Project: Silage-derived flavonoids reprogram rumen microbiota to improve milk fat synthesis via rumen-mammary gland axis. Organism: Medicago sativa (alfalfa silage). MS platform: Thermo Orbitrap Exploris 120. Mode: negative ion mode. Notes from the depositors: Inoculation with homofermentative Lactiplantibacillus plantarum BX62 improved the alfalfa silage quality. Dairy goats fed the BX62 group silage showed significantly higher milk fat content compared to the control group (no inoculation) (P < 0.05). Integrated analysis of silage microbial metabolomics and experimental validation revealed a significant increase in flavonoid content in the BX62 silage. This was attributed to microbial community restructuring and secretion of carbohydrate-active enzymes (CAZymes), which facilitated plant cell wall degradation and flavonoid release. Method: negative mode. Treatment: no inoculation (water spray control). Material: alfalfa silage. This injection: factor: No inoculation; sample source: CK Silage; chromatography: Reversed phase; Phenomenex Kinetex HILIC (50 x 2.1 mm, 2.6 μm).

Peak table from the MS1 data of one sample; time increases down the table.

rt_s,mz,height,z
212,519.243,3.4e6,1
212,876.447,2.8e6,2
212,727.277,2.3e6,2
212,1041.491,1.9e6,2
212,655.274,1.6e6,-
212,428.989,1.5e6,-
212,515.248,1.3e6,2
212,139.112,1.2e6,-
212,515.299,1.2e6,-
212,205.050,1.0e6,-
212,620.157,9.7e5,-
212,957.506,7.6e6,1
212,361.222,3.9e6,1
212,393.064,3.8e6,-
212,419.061,2.6e6,-
212,796.284,2.1e6,2
212,675.298,1.5e6,-
212,474.251,1.3e6,-
212,657.290,1.3e6,-
212,374.162,1.3e6,-
212,415.192,1.3e6,-
212,580.279,1.1e6,-
212,523.244,1.1e6,-
213,347.176,2.3e6,-
213,671.268,1.6e6,-
213,517.227,1.5e6,-
213,599.215,1.4e6,-
213,496.236,1.1e6,-
213,825.202,1.6e6,1
213,958.000,1.6e6,-
213,349.175,1.5e6,-
213,727.149,1.4e6,-
213,573.252,1.3e6,-
213,314.159,1.1e6,-
213,243.159,1.1e6,-
213,411.068,1.0e6,-
213,319.164,1.0e6,-
213,675.133,6.5e6,1
213,1011.216,4.3e6,1
213,428.264,3.7e6,-
213,601.133,2.8e6,-
213,461.050,2.1e6,-
213,519.207,2.0e6,-
213,449.147,1.8e6,-
213,272.185,1.5e6,-
213,430.226,1.5e6,-
213,257.102,1.1e6,-
213,711.111,1.1e6,-
213,663.373,1.0e6,-
213,637.118,1.0e6,-
213,340.185,1.0e6,-
213,433.207,9.4e5,-
214,373.055,7.8e6,1
214,343.044,5.8e6,1
214,456.258,4.9e6,1
214,421.316,4.2e6,1
214,165.055,4.1e6,-
214,304.121,3.1e6,-
214,230.139,2.4e6,-
214,313.071,2.2e6,-
214,344.243,2.0e6,-
214,257.175,1.8e6,-
214,293.102,1.6e6,-
214,422.274,1.3e6,-
214,507.092,1.2e6,-
214,435.187,1.2e6,-
214,408.250,1.1e6,-
214,767.144,5.9e6,-
214,193.086,2.6e6,-
214,181.050,2.5e6,-
214,340.068,1.7e6,-
214,355.175,1.6e6,-
214,985.497,1.3e6,-
214,463.066,1.3e6,-
214,432.295,1.2e6,-
214,251.091,1.1e6,-
214,697.210,1.0e6,-
214,595.764,9.6e5,-
214,424.290,9.3e5,-
214,315.217,7.8e6,1
214,492.246,7.3e6,2
214,419.300,7.2e6,1
214,187.133,5.5e6,-
214,255.123,5.4e6,-
214,645.123,4.9e6,1
214,471.240,4.4e6,2
214,315.180,2.6e6,-
214,692.124,2.4e6,-
214,547.235,2.0e6,-
214,449.274,1.3e6,-
214,387.237,1.1e6,-
215,395.255,5.2e6,1
215,571.123,2.1e6,-
215,683.282,1.4e6,2
215,449.310,9.5e5,-
215,223.133,7.7e6,1
215,981.206,5.7e6,1
215,531.206,5.0e6,1
215,393.240,3.7e6,1
215,283.060,3.3e6,-
